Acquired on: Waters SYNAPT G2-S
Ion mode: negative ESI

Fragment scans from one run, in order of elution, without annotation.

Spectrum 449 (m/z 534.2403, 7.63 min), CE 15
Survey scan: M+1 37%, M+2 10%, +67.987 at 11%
534.2418|1000
467.2256|463
95.0133|321
163.0674|253
491.1538|247
466.0991|241
176.9261|198
333.8699|185
116.9270|179
194.9254|173
519.2604|167
236.1049|142
383.1052|136
465.2412|136
99.9254|130
115.9470|130
346.7545|130
358.2995|123
142.9442|117
469.2425|117
491.2794|117
149.0073|111
180.8989|105
212.0871|105
359.1990|105
396.1644|105
503.8102|105
194.9021|99
229.8911|99
257.9414|99
444.1453|99
248.9594|93
328.7966|93
357.1143|93
391.1046|93
426.8471|93

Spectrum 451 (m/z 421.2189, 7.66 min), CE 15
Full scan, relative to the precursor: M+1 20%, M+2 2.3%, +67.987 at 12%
421.2207|1000
80.9655|559
222.1676|377
191.0364|355
112.0304|283
242.7951|261
116.9280|225
285.1145|189
288.2244|189
125.9427|187
121.0660|181
249.0940|167
99.9269|152
150.9139|152
236.1011|130
308.7920|123
303.0835|116
359.2454|116
287.1172|109
316.9520|109
350.1552|109
355.1368|109
375.2195|102

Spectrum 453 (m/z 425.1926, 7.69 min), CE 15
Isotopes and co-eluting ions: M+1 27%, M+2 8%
206.8942|1000
321.7978|727
199.1320|709
387.7448|673
279.1439|636
159.8929|491
276.8729|491
174.0965|473
248.9736|473
286.8447|473
323.1443|473
167.1435|436
365.2606|418
297.9392|400
341.1139|400
96.9607|382
331.0317|382
425.1931|382
213.1446|364
177.8579|360
97.9591|309
251.1468|309
264.2094|309
309.1056|309
312.7547|309
343.9285|309
99.9251|291
287.8507|291
359.0288|291
79.9582|273
356.2493|273

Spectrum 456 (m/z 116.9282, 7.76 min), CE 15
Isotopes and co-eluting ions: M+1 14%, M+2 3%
99.9248|1000
99.9275|355
100.0398|250
116.9290|243
100.9240|211
100.0923|138

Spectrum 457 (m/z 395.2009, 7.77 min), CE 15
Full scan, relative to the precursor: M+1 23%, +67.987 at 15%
96.9607|1000
327.1782|1000
174.9542|627
176.9295|471
113.0226|441
395.1974|388
102.9491|361
102.9333|353
325.1883|323
326.1854|323
351.0748|323
356.0981|284
380.7086|284
258.1548|235
277.8341|235
184.0154|225
183.1711|216
311.6669|216
223.1681|206
195.2463|196
225.0453|196
314.9677|196
146.9368|186
209.1527|186
276.9039|157
278.1833|157
347.1321|157
351.2138|157
218.8664|147
330.1787|147

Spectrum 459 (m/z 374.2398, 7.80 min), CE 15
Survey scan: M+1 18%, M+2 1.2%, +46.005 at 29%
374.2401|1000
309.1711|395
333.7638|353
132.9035|311
308.1263|286
185.0133|269
264.1574|252
169.0642|244
163.0258|227
338.7345|227
193.9075|202
169.8977|185
235.1664|168
292.9855|168
96.9615|160
150.9138|160
251.8267|151
287.1947|151
131.9008|143
228.0051|126
287.7779|126
233.1108|118

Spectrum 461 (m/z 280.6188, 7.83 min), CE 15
267.0764|1000
251.0460|378
268.0778|255
253.0588|93
252.0514|88
223.0384|70
268.0858|66
149.9052|62
237.0276|57
96.9611|55
198.8990|47
145.0892|44
219.1733|39
267.3207|38
207.0110|34

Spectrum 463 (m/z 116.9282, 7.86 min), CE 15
99.9249|1000
99.9277|459
116.9301|226
100.9257|149
100.9911|92
100.0617|77

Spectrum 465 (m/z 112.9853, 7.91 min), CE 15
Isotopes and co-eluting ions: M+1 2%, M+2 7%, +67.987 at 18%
99.9257|1000
100.2302|509

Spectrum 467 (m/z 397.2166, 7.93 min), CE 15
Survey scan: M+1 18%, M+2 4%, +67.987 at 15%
397.2155|1000
102.9336|440
367.1479|431
200.8362|373
328.1881|373
147.9205|363
157.0111|362
187.0065|333
189.7774|323
210.0264|323
205.9775|314
148.9166|265
381.2634|265
148.8979|245
228.0939|235
305.0245|225
327.1295|206
94.9811|196
337.2335|186
213.0528|177
335.1814|177
265.1462|167
147.0820|147
173.8970|147

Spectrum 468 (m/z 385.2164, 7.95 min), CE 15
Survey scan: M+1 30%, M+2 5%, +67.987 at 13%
112.9852|1000
210.1632|659
103.0603|457
316.8092|380
344.0615|380
190.0848|279
207.8516|279
264.2137|266
151.9223|228
282.9499|228
138.9089|203
296.7779|203
325.2010|203
113.1198|190
200.8505|190
251.8748|190

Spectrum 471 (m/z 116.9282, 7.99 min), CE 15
99.9249|1000
116.9275|324
99.9909|93
100.9229|81
95.0164|77
97.9850|69

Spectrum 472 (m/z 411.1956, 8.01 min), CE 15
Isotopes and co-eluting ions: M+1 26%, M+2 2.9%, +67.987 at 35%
235.1664|1000
206.8947|714
144.0630|589
265.1441|554
338.1135|500
206.8355|482
148.9379|464
115.8417|447
252.8656|411
311.0883|393
219.8202|375
328.7971|375
115.9221|354
325.1855|339
274.8865|286
140.9078|250
300.8063|250

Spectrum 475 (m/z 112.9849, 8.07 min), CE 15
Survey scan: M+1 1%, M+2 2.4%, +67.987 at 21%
99.9259|1000
56.6698|267
104.8385|213

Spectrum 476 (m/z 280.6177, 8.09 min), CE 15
96.9608|1000
232.8248|867
100.9336|800
157.0840|633
216.8308|600
197.0232|567
243.8291|500

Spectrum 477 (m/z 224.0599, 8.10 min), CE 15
209.0220|1000
96.9584|861
136.9226|417

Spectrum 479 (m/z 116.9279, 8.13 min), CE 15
99.9247|1000
116.9266|623
101.9296|298
116.9312|207
100.9248|163
100.0045|129
101.0127|116
101.9228|80

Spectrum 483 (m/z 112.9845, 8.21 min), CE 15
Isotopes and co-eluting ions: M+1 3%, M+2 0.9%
99.9255|1000
61.9561|194
98.1609|155

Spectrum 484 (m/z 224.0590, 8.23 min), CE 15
183.0108|1000
96.9591|955

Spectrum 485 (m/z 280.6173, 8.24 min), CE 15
114.9327|1000
226.0569|949
267.0716|769
217.0499|718
263.9556|641
197.0276|612
109.9395|564
196.0646|487
197.8571|461
215.0160|461
269.0815|461
251.0499|436
116.0070|385
268.0868|385

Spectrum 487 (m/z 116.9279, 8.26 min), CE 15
99.9263|1000
100.9256|384
101.0765|140
116.9266|124

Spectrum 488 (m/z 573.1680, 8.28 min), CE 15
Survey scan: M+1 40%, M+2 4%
573.1702|1000
479.1920|808
329.1805|573
398.1307|543
480.1878|514
206.8941|499
509.1967|470
148.9964|455
287.7517|455
415.2253|455
434.2199|440
322.8260|396
329.8767|338
182.0778|323
300.8101|323
206.8564|308
260.8467|279
455.2414|279
242.9784|264
345.2285|264
400.7383|250
161.0730|235
314.1661|206
564.6457|206

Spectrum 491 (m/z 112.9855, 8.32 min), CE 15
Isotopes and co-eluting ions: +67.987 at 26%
99.9256|1000
97.9305|230

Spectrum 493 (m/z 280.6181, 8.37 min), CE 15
108.9907|1000
266.7880|812
223.0397|625
162.1043|562
225.0604|562
120.0201|500

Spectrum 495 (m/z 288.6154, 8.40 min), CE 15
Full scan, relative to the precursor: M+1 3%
96.9603|1000
106.9785|395
106.9824|365
124.0064|359
79.9557|323
126.0039|296
148.8997|260
234.0824|251
113.9785|206
199.8498|206
190.0121|197
154.8734|188
152.9166|161
159.8907|161
225.8695|161
285.9878|161
99.9240|135
208.8680|135
284.1324|135
162.9236|126
200.8498|126

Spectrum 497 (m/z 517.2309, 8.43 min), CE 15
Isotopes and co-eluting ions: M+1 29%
449.2501|1000
449.2347|712
411.9712|663
296.2574|600
451.2646|450
308.9518|387
278.0200|300
127.0123|288
88.9557|262
254.8205|262
226.8706|250
450.2552|250
116.9221|225
168.8661|225
351.1587|213
363.1186|213
182.9131|188
361.3665|175
382.1619|175
433.1210|175

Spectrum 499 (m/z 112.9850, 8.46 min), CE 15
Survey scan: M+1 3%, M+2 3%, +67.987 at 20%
99.9281|1000
74.1945|639
99.9239|216

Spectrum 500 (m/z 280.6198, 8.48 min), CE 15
116.9270|1000
136.9113|676
96.9592|575
159.8921|559
106.9796|500
96.9628|484
199.1011|441
146.0451|412

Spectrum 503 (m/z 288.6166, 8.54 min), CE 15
155.9543|1000
205.8290|688
229.0184|558
173.0290|394
188.7731|377
114.0531|344
125.9282|344
162.8518|279
81.9512|246
179.8803|246
223.0958|246
96.9612|229

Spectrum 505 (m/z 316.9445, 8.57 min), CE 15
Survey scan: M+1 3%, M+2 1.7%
97.9315|1000
116.9269|938
113.9861|844
136.9105|750
248.9617|656
99.9246|625
251.1263|531
270.2115|500

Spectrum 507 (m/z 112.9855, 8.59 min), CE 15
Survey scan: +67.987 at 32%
99.9264|1000
72.3018|122

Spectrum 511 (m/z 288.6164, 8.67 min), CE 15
266.3297|1000
126.0360|838
82.0850|676
99.9254|676
200.8519|676
199.8498|595
185.0612|514
126.9857|432
96.9612|406
106.9798|406
79.9549|378
164.0028|378

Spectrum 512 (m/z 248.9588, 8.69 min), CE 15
116.9294|1000
165.9780|906
63.0348|804
152.0226|781
142.8726|688
223.0752|625
208.0246|594

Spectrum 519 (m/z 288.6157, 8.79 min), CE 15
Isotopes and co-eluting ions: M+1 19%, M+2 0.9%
157.9602|1000
99.9256|905
224.8782|905
164.9153|844
106.9805|748
96.9619|714
133.1283|714

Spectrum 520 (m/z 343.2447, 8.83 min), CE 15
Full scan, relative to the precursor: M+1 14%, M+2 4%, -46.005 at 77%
315.2585|1000
113.0957|937
315.2457|683
141.1292|619
331.1121|587
316.2491|508
206.8964|460
87.1220|444
220.8510|365
305.1360|365
156.9213|349
189.9731|317
252.7929|317
303.0100|317
281.2445|302
162.9073|270
127.1132|238
142.9932|238
199.0560|238
326.7949|238

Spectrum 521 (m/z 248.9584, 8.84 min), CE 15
183.9905|1000
220.0902|733
232.8253|733
204.0972|567
159.8924|533
119.0085|500
197.0823|500

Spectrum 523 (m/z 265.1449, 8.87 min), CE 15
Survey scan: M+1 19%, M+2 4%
265.1458|1000
96.9632|248
95.9540|227
72.0605|199
175.0122|192
251.1053|156
146.9634|113
148.8938|113
96.9589|106
98.9657|99

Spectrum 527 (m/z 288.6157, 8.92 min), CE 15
98.9672|1000
175.0525|431
213.9952|431
103.1142|373
230.8328|353
96.9589|348
156.8681|333
176.8592|333
175.0414|294

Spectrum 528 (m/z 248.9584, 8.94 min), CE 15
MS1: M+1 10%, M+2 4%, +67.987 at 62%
186.8777|1000
136.0520|559
119.9073|356
166.0690|339

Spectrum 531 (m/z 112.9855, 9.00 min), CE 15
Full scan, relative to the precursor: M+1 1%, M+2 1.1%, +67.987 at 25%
99.9262|1000
